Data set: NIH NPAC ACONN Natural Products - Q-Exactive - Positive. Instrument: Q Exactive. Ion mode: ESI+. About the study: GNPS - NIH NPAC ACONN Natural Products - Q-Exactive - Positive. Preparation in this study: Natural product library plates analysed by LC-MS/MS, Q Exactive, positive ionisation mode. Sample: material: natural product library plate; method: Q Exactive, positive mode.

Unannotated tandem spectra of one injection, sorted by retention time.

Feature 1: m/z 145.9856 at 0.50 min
61.0111 13
62.0189 69
62.9903 15
64.0147 13
72.0811 11
78.0136 25
79.0214 43
81.0172 7
86.0036 10
106.9999 50
114.9862 11
115.9838 14
116.0052 100
123.9914 7
124.9899 14
125.0105 7
134.9197 16
136.9163 4

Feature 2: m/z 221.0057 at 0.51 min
61.0110 5
63.0068 1
79.0214 4
142.9907 2
145.9789 2
159.0066 9
160.9518 4
161.0022 100
184.0184 2
202.9952 1
205.9821 19
221.0057 88

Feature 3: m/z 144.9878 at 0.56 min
61.0111 8
62.0189 100
63.0222 1
63.9981 5
70.9581 3
71.9296 4
72.9373 3
79.0214 61
90.9477 8
105.9807 4
108.9584 2
114.9861 59
115.9818 2
116.9092 6
123.9914 42
134.9197 44
135.9286 2
137.9431 3

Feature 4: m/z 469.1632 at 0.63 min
62.0425 4
98.9756 6
180.2222 5
208.2420 6
213.1314 5
215.9940 68
219.0177 8
237.0276 16
266.0462 100
284.0565 17
307.0101 6
333.0367 22
350.3400 5
351.0405 6
401.0992 12
423.0593 7
469.1649 13

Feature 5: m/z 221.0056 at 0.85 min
61.0110 6
63.0066 1
79.0210 3
90.9763 2
139.1308 1
142.9913 2
145.9790 2
159.0066 20
160.9514 4
161.0022 100
182.0222 1
184.0181 1
202.9951 2
205.9821 18
221.0056 81

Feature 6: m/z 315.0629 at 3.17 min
94.8547 5
187.8927 5
285.0392 100
300.0621 37

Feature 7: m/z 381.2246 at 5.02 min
179.1046 5
195.0617 5
237.1458 11
381.2252 100

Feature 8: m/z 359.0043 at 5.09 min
76.0513 5
169.0128 12
190.1722 12
207.0258 7
217.8550 6
264.9463 7
321.0301 13
359.0055 100

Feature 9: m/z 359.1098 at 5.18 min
102.9325 4
169.0121 7
175.1484 6
190.1712 15
359.1102 100

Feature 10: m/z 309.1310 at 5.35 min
64.9782 4
249.1083 50
260.1273 6
309.1305 100

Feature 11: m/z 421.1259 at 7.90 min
64.9415 6
67.9579 6
99.8657 6
161.0600 8
218.8922 6
235.0967 16
239.8913 7
341.2935 7
365.1009 16
366.9486 7
421.1229 100

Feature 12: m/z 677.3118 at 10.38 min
51.8978 4
69.9624 5
86.9173 5
189.0430 7
198.0469 7
207.0532 11
221.0338 41
239.0438 100
307.1066 38
335.1018 34
353.1105 17
408.6910 7
413.9291 6
449.1650 9
503.6905 7
677.3141 23

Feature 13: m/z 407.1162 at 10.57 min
72.9945 3
87.9946 3
128.1337 3
179.1953 3
244.0729 4
268.9438 3
271.0617 4
272.0681 13
279.3099 4
285.0796 5
285.1119 11
286.0851 4
300.1335 5
311.1271 7
313.1071 94
328.1306 100
351.0543 6
407.1154 45

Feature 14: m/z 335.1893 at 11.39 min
199.0573 13
263.1318 39
281.1423 58
317.1791 28
335.1884 100

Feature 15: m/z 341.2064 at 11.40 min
64.0692 1
67.0544 2
95.0858 1
147.0443 15
153.0181 25
269.1484 2
273.0755 53
298.2780 1
341.2063 100

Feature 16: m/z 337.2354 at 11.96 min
52.9962 3
64.9778 5
82.0189 3
131.9197 3
337.2350 100

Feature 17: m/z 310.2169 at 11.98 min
51.9429 1
184.0758 47
198.0911 18
199.0991 28
310.2165 100

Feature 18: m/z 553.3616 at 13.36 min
140.1068 11
155.0993 4
165.8100 4
216.1395 5
256.8115 4
264.1952 24
292.2538 4
304.1886 100
360.2149 12
397.4880 4
553.3624 39

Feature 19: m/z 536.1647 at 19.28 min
73.0471 9
91.0573 27
149.0448 18
158.0029 1
167.0553 43
221.0840 2
223.0631 4
225.0422 5
239.0947 6
281.0505 14
283.0309 5
299.0616 100
344.9766 13
359.0287 6
415.0356 8
503.1073 2

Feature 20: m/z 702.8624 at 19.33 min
90.9766 40
103.9976 1
158.9640 43
225.7623 1
226.9513 100
294.9378 4
362.9261 18
430.9120 2
635.8412 2

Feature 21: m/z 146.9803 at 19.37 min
64.9276 8
78.9972 1
97.0075 5
105.9537 4
122.0192 4
123.9643 40
124.0148 100
142.0254 14
146.9802 2

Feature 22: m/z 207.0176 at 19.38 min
84.9455 1
84.9595 3
98.9613 2
102.9564 1
115.9640 100
116.9718 6
133.9745 42
138.9797 2
142.9752 2
156.9905 5
165.1136 2
165.9909 8
184.0015 10
